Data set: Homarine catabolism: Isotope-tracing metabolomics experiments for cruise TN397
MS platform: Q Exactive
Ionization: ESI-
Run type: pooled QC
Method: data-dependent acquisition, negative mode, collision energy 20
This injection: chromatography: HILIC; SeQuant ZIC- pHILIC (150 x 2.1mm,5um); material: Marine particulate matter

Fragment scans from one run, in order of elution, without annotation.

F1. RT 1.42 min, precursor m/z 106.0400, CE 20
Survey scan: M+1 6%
64.0181 15
65.0133 18
79.0289 1
106.0400 100

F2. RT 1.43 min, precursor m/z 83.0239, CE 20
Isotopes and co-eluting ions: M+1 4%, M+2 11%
65.0134 1
67.0339 1
68.0004 3
70.0439 1
83.0239 100

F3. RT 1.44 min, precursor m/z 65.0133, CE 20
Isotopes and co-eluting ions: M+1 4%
64.0055 5
65.0133 100

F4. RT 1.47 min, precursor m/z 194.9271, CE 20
96.9590 100
194.9275 1

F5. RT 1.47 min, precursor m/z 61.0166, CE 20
60.9919 100

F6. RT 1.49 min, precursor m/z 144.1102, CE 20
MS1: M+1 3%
85.0414 2
93.1206 2
105.8770 2
144.1102 100

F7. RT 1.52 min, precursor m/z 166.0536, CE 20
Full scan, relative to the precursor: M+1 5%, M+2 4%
79.9562 31
80.9641 3
114.9162 1
122.0318 1
166.0536 100

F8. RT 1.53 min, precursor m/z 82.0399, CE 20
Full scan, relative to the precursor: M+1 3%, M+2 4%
64.0181 3
65.9973 8
66.0086 18
79.9428 2
82.0399 100

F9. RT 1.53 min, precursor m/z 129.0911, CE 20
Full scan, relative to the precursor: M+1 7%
57.9413 3
59.9161 3
70.0308 3
77.9698 3
84.9129 3
88.1165 3
129.0911 100

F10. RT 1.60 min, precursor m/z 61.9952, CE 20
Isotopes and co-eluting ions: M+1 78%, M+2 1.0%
61.9872 100
61.9952 18

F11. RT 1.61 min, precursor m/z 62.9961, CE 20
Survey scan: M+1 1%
62.9699 1
62.9961 100

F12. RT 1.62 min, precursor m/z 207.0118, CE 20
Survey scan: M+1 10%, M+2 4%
79.9560 1
137.8738 1
143.0493 4
165.1028 1
182.0686 1
188.0087 1
207.0117 100
